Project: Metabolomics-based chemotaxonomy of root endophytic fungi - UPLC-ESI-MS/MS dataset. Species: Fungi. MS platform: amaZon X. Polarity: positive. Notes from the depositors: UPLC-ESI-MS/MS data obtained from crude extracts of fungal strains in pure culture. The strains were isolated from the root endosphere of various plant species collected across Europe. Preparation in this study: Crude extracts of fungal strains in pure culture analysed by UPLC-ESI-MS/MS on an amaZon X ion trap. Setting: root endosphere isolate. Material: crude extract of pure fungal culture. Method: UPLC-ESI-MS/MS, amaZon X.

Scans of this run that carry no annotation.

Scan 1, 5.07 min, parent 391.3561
  373.076|100
  341.018|82
  345.088|20
  333.065|16
  355.069|15
  372.141|14
  323.029|14
  285.085|13
  303.141|12
  363.121|12
  331.148|12
  233.199|9
  277.103|9
  356.129|9
  327.214|8
  374.200|8
  315.132|7
  249.113|7

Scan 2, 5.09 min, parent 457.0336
  395.100|100
  439.086|77
  421.085|32
  437.128|27
  396.072|26
  440.084|21
  411.104|21
  438.129|11
  422.103|9
  409.096|8
  393.132|8
  397.137|7
  219.051|6
  412.114|4
  351.094|3
  413.099|3
  177.061|3
  385.141|3

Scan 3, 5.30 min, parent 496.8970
  479.080|100
  480.094|27
  433.098|13
  435.081|11
  477.130|9
  417.082|5
  436.087|4
  481.111|4
  478.091|3
  434.091|2

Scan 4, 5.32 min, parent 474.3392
  439.106|100
  457.096|26
  440.077|25
  421.118|23
  397.072|9
  422.121|7
  458.082|6
  455.084|6
  441.143|4
  437.192|4
  411.058|3
  398.120|2
  456.089|2

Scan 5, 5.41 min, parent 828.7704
  810.420|100
  811.369|86
  793.369|44
  794.373|19
  617.300|16
  812.384|14
  518.290|7
  618.359|7
  776.332|6
  775.351|5
  663.184|4
  425.015|4
  777.334|4
  476.257|3
  664.271|3
  294.151|3
  494.223|3
  792.337|3

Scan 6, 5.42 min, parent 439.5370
  421.074|100
  397.113|64
  422.089|21
  379.096|18
  423.087|12
  398.131|12
  395.088|11
  161.083|10
  177.109|10
  393.104|9
  322.795|9
  203.070|8
  351.086|8
  219.035|7
  420.082|7
  403.058|7
  381.107|6
  394.106|6

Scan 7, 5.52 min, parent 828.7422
  810.420|100
  811.402|73
  793.366|40
  617.313|17
  794.400|14
  425.078|9
  775.406|8
  495.092|8
  479.067|8
  776.312|7
  518.220|6
  812.425|6
  618.352|6
  497.112|6
  792.387|5
  808.153|4
  426.088|4
  607.233|4

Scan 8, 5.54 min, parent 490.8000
  455.120|100
  472.086|34
  456.094|31
  457.109|23
  437.120|14
  473.093|8
  439.111|7
  411.085|7
  456.760|6
  409.142|5
  384.056|4
  438.120|3
  474.099|3
  472.713|3
  448.206|2

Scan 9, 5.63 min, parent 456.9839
  395.095|100
  439.095|69
  421.083|30
  396.089|22
  437.107|18
  440.081|14
  422.110|10
  367.110|7
  411.053|5
  379.067|3
  438.132|3
  377.154|3
  419.075|3
  201.021|2
  409.085|2
  397.065|2

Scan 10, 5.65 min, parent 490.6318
  455.132|100
  457.086|53
  456.070|30
  437.099|15
  439.113|12
  472.073|11
  411.073|9
  438.115|7
  471.119|5
  473.117|5
  409.116|4
  421.110|3
  427.094|3
  412.104|2

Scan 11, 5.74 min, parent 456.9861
  437.074|100
  421.076|66
  395.097|59
  439.091|54
  219.050|42
  411.085|27
  438.092|23
  440.108|16
  396.086|12
  422.075|11
  409.149|8
  412.115|8
  419.064|7
  220.031|6
  379.143|6
  201.001|5
  393.100|5
  367.124|5

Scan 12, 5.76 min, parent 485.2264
  233.037|100
  467.084|40
  449.120|19
  234.075|13
  468.087|9
  466.173|8
  450.134|6
  235.099|4
  215.042|3
  219.042|3
  407.087|3
  431.135|2

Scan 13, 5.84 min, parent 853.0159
  706.405|100
  707.386|56
  398.324|27
  708.468|11
  399.287|5
  380.453|5

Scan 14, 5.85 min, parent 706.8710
  560.364|100
  561.334|41
  398.307|28
  562.305|9
  399.379|9
  380.356|6
  381.372|3

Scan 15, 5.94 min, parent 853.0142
  706.417|100
  707.391|48
  398.323|23
  708.401|11
  399.334|6
  380.323|4
  560.385|2

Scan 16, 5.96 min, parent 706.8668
  560.358|100
  398.305|49
  561.307|38
  399.277|12
  380.363|8
  562.321|5
  687.255|2
  689.201|2
  542.929|2
  366.292|2
  705.304|2

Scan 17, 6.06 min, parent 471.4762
  453.136|100
  455.105|44
  411.071|36
  427.132|23
  454.114|21
  452.138|21
  249.111|20
  219.117|19
  437.085|15
  412.049|13
  435.222|12
  247.112|11
  251.145|11
  429.929|10
  425.046|9
  394.075|8
  393.063|8
  389.145|8

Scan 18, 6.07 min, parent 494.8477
  433.062|100
  212.971|100
  477.070|98
  459.097|44
  213.969|37
  241.005|27
  275.022|27
  478.120|23
  475.173|20
  230.976|19
  434.059|15
  449.105|14
  435.006|13
  458.076|12
  257.049|10
  258.042|9
  215.017|9
  456.934|9

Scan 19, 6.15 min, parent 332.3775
  264.050|100
  249.058|21
  265.036|14
  315.108|11
  231.081|11
  314.096|9
  304.099|5
  313.143|5
  246.015|4
  207.069|4
  286.086|3
  250.067|3
  269.108|3
  287.080|2
  282.036|2
  241.078|2
  218.039|2

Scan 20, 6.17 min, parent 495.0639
  212.972|100
  477.082|72
  433.029|57
  275.002|42
  479.109|29
  459.140|26
  240.989|19
  213.989|15
  478.081|14
  434.047|14
  475.205|12
  385.047|11
  435.050|11
  460.143|9
  230.931|8
  275.926|7
  256.980|7
  451.060|6

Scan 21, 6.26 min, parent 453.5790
  437.117|100
  435.121|84
  259.013|58
  409.139|39
  436.155|30
  417.163|29
  411.078|26
  385.072|24
  367.096|22
  219.083|22
  434.158|22
  395.156|21
  390.171|19
  187.109|19
  233.083|16
  391.153|14
  327.141|13
  161.041|12

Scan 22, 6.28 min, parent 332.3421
  264.042|100
  249.100|38
  314.115|37
  313.161|27
  315.112|25
  246.047|22
  207.011|15
  177.160|12
  231.081|8
  247.013|8
  262.013|8
  259.226|7
  176.077|7
  269.182|7
  268.982|6
  225.087|6
  305.168|6
  271.928|6

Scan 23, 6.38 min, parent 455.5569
  259.050|100
  439.081|50
  437.073|39
  219.044|35
  395.087|33
  421.086|27
  385.080|25
  411.051|17
  438.116|13
  260.053|13
  436.195|7
  161.101|7
  409.107|6
  351.090|6
  386.068|6
  215.079|5
  323.060|5
  397.093|5

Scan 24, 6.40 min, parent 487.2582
  451.126|100
  452.090|35
  469.123|24
  453.112|14
  468.081|10
  467.147|8
  470.130|7
  375.106|5
  377.210|5
  471.053|5
  425.161|5
  263.087|4
  443.090|3
  359.083|3
  349.132|3
  329.131|3
  441.112|3
  426.144|3

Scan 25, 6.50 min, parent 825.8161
  807.427|100
  808.394|37
  631.357|26
  790.380|14
  789.422|11
  677.283|11
  607.251|9
  694.310|7
  805.464|5
  632.345|5
  625.199|4
  695.313|4
  494.252|4
  613.391|3
  532.269|3
  678.348|3
  714.458|3
  791.500|3

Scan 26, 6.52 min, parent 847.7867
  734.315|100
  735.301|43
  829.389|21
  601.327|13
  716.319|12
  830.397|9
  629.261|8
  736.311|6
  602.260|6
  717.322|6
  803.370|5
  653.351|4
  690.272|4
  647.288|4
  817.388|3
  630.255|3
  679.348|3
  607.366|3

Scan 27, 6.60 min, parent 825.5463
  807.389|100
  631.332|65
  805.411|61
  714.405|60
  808.402|39
  632.326|27
  806.382|22
  715.363|22
  696.388|15
  677.229|12
  790.344|11
  789.401|10
  607.267|9
  613.314|8
  532.329|6
  788.383|5
  697.387|5
  633.384|4

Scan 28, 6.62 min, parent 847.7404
  734.332|100
  735.288|35
  829.402|19
  716.358|17
  601.260|11
  830.353|10
  736.317|8
  803.407|8
  629.284|7
  717.322|6
  602.265|5
  690.271|5
  827.186|5
  647.326|4
  688.333|4
  672.286|4
  828.062|4
  718.320|3

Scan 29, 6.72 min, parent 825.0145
  807.407|100
  631.364|45
  714.365|40
  805.288|30
  465.140|21
  806.366|19
  789.381|17
  715.298|12
  632.393|11
  463.115|10
  677.268|10
  790.313|9
  613.338|9
  607.268|8
  694.327|7
  467.192|7
  788.338|6
  676.286|6

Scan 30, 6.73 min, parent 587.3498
  569.078|100
  395.080|49
  570.106|32
  543.116|28
  551.086|27
  525.140|22
  527.177|20
  568.023|19
  369.127|12
  418.039|12
  571.074|11
  469.071|11
  552.118|10
  541.089|9
  553.062|9
  523.086|9
  544.103|8
  506.125|8

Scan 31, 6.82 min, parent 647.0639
  395.069|100
  629.064|83
  585.041|44
  479.059|42
  627.167|31
  396.039|24
  478.115|24
  630.083|22
  583.086|20
  611.089|17
  393.053|17
  212.997|15
  628.088|15
  586.023|14
  601.057|12
  480.090|11
  567.038|11
  603.020|11

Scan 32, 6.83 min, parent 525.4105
  287.060|100
  507.039|34
  457.007|19
  261.022|15
  269.021|14
  288.107|13
  508.106|13
  260.007|13
  509.144|11
  506.139|10
  479.143|10
  489.179|10
  262.108|8
  241.108|7
  481.089|6
  458.075|6
  243.104|5
  214.074|4

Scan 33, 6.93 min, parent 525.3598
  507.151|100
  287.071|61
  413.111|49
  506.139|43
  508.153|37
  491.090|32
  516.731|30
  509.134|28
  489.094|27
  288.072|21
  507.860|18
  261.045|15
  466.076|13
  457.058|13
  414.051|13
  465.160|13
  480.190|12
  479.051|10

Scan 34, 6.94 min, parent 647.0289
  627.093|100
  629.114|72
  583.087|46
  628.105|42
  630.088|31
  395.068|31
  611.138|21
  585.096|21
  609.155|21
  393.106|21
  601.133|18
  565.087|16
  397.143|16
  603.162|14
  584.066|14
  423.164|12
  612.078|11
  567.058|10

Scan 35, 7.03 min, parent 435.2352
  249.069|100
  187.037|22
  323.074|16
  207.023|15
  417.128|14
  389.162|14
  181.003|12
  391.084|9
  250.074|9
  309.103|9
  267.072|7
  418.216|6
  419.117|5
  399.179|5
  407.108|5
  321.047|4
  185.019|4
  361.137|4

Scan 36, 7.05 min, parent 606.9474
  475.159|100
  543.119|87
  587.085|82
  571.095|36
  544.100|29
  476.156|26
  589.085|25
  545.097|22
  588.114|21
  219.066|18
  569.087|14
  570.008|11
  572.182|11
  369.092|9
  177.025|8
  546.129|8
  563.082|7
  541.203|6

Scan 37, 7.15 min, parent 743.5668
  479.098|100
  675.056|61
  613.020|41
  478.098|28
  491.109|28
  493.159|23
  480.081|21
  725.137|16
  676.036|14
  657.028|12
  614.018|10
  681.109|10
  461.113|9
  727.154|9
  723.169|7
  477.106|7
  492.138|7
  494.118|7

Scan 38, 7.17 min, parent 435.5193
  249.071|100
  417.096|84
  416.167|70
  188.075|47
  392.116|39
  391.103|39
  367.019|26
  418.131|23
  323.125|21
  373.163|20
  399.009|19
  389.091|18
  375.138|16
  309.093|16
  187.112|14
  231.040|14
  189.130|14
  361.061|13

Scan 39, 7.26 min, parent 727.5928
  474.141|100
  475.134|86
  709.161|45
  665.114|41
  479.086|30
  476.151|20
  666.119|19
  710.131|16
  461.066|12
  683.173|11
  271.073|11
  347.123|10
  711.168|9
  659.081|8
  480.087|6
  667.106|6
  463.072|5
  462.073|5

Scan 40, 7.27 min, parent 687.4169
  669.178|100
  643.117|79
  670.169|38
  249.048|25
  453.108|22
  644.118|22
  625.102|19
  651.145|17
  231.110|10
  421.086|10
  607.106|9
  454.212|8
  626.091|7
  652.123|7
  641.113|7
  601.121|7
  671.098|6
  203.077|5

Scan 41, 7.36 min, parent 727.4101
  463.126|100
  475.139|63
  659.102|53
  709.144|47
  479.106|38
  491.175|31
  665.171|31
  474.157|27
  462.070|25
  476.138|23
  445.110|23
  489.077|21
  464.107|20
  461.104|19
  660.059|18
  710.181|18
  707.112|17
  711.207|16

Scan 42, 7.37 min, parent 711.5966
  463.128|100
  475.155|55
  464.112|26
  667.145|24
  474.174|14
  445.168|13
  462.089|13
  693.240|11
  476.138|11
  260.042|9
  259.002|8
  583.090|8
  694.154|7
  643.039|7
  489.084|6
  668.174|6
  261.029|5
  633.227|5

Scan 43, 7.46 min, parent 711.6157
  463.103|100
  669.121|79
  475.172|48
  675.140|45
  693.129|38
  667.152|26
  643.088|24
  464.095|23
  631.092|20
  633.082|17
  677.133|17
  462.145|16
  632.081|16
  676.138|16
  657.128|14
  659.189|12
  583.050|12
  259.014|12

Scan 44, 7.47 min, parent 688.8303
  643.154|100
  669.143|79
  644.135|43
  653.136|40
  670.160|36
  671.123|20
  645.119|11
  453.144|8
  635.159|8
  651.104|7
  670.805|5
  249.109|4
  627.190|4
  654.130|4
  672.173|4
  652.702|4
  421.039|3
  247.153|3

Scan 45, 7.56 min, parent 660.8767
  643.126|100
  641.139|80
  625.120|45
  642.148|25
  644.098|24
  599.094|15
  623.139|13
  607.125|13
  615.140|11
  581.146|11
  597.120|8
  534.121|8
  372.130|7
  469.181|7
  583.166|7
  626.118|7
  467.103|7
  395.067|7

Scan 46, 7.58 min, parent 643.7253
  625.155|100
  627.111|53
  533.105|43
  626.134|31
  534.114|21
  583.176|19
  607.139|18
  575.092|18
  453.140|17
  249.108|13
  624.163|12
  601.068|12
  609.098|9
  584.179|9
  505.151|9
  391.108|8
  608.172|7
  576.077|6

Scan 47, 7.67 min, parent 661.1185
  643.101|100
  641.112|57
  625.122|31
  581.168|29
  372.188|26
  644.128|25
  642.116|20
  371.146|17
  231.118|16
  395.108|15
  615.106|15
  599.090|14
  413.147|12
  582.185|10
  607.126|10
  624.155|8
  203.052|8
  627.210|8

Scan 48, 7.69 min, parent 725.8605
  489.079|100
  599.105|63
  475.156|53
  707.134|37
  490.116|35
  462.117|29
  665.091|28
  629.077|25
  488.100|21
  463.135|21
  600.080|17
  709.168|14
  708.127|13
  681.173|13
  503.089|13
  479.060|12
  461.104|12
  445.133|11

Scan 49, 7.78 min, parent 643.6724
  453.145|100
  625.122|92
  627.095|67
  249.081|65
  601.101|38
  626.147|28
  454.119|24
  231.068|20
  395.099|13
  583.075|12
  203.103|10
  385.122|9
  193.072|9
  575.098|8
  607.127|8
  250.155|7
  609.165|7
  391.132|7

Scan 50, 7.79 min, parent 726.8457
  475.138|100
  665.134|51
  479.098|38
  474.177|38
  476.180|21
  666.118|19
  709.151|12
  683.179|10
  461.111|9
  599.082|7
  271.082|7
  480.083|6
  347.153|6
  478.104|6
  710.159|5
  707.128|5
  489.116|5
  684.163|4

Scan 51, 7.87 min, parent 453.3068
  313.086|100
  435.128|90
  407.140|75
  295.124|43
  391.133|31
  163.085|27
  436.139|25
  243.096|19
  365.125|18
  408.150|18
  314.101|17
  363.144|14
  296.160|12
  277.126|11
  245.143|10
  341.097|10
  203.068|10
  357.096|9

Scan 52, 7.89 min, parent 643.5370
  627.137|100
  625.113|92
  583.140|39
  607.152|30
  626.152|29
  453.172|24
  581.025|23
  391.079|20
  601.102|20
  249.099|19
  379.128|16
  609.190|14
  547.159|13
  584.141|13
  372.186|12
  533.137|12
  395.087|12
  565.132|11

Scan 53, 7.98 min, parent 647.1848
  629.108|100
  611.086|65
  630.031|34
  612.073|20
  377.116|16
  593.099|15
  627.112|10
  594.103|9
  603.096|5
  628.271|4
  610.529|4
  585.087|4
  364.994|3
  583.129|3
  570.073|3
  569.062|3
  395.046|3
  249.080|3

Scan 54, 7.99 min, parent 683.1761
  435.083|100
  639.145|33
  475.142|32
  665.152|22
  555.094|19
  434.059|19
  436.055|18
  615.055|15
  230.981|15
  663.127|13
  640.101|11
  233.007|10
  646.150|10
  476.123|10
  489.081|9
  664.075|9
  556.130|9
  461.128|9

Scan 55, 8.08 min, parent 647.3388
  629.076|100
  611.046|51
  629.995|25
  612.049|18
  627.142|14
  593.075|11
  628.112|10
  377.077|9
  543.104|8
  601.008|7
  613.189|6
  594.104|5
  610.108|5
  365.133|4
  467.136|4
  603.046|4
  363.094|4
  631.135|4

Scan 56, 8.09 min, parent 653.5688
  405.088|100
  406.119|29
  475.112|16
  635.056|12
  387.106|7
  476.116|6
  617.129|6
  271.061|6
  185.032|4
  636.099|4
  619.171|4
  634.015|3
  529.078|3
  637.091|3
  445.134|3
  249.123|3
  434.999|3
  474.157|3

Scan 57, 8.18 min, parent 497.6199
  249.076|100
  479.121|47
  207.050|24
  181.123|17
  451.159|12
  480.150|11
  250.079|11
  437.165|8
  461.141|7
  452.200|7
  233.111|7
  481.152|7
  423.221|7
  287.166|6
  367.171|5
  433.189|5
  231.084|4
  203.169|4

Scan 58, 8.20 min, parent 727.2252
  463.112|100
  709.137|45
  464.110|26
  491.100|23
  707.131|22
  710.184|20
  462.132|18
  601.094|15
  659.105|14
  492.129|13
  489.112|11
  477.087|11
  259.011|11
  667.105|10
  666.153|8
  260.050|7
  660.070|7
  490.039|7

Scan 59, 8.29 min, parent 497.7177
  481.111|100
  249.063|93
  479.129|90
  453.163|37
  207.107|27
  480.142|26
  451.181|22
  389.115|21
  359.179|17
  181.058|16
  463.173|14
  287.143|13
  435.160|12
  233.101|11
  250.112|11
  433.139|10
  323.138|8
  273.087|8

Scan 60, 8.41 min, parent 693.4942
  445.087|100
  475.148|77
  677.079|37
  240.999|35
  675.110|27
  659.086|25
  649.153|23
  657.063|22
  242.024|22
  446.129|21
  476.097|20
  444.056|16
  676.076|15
  615.048|12
  613.039|12
  413.047|10
  625.003|9
  656.101|9
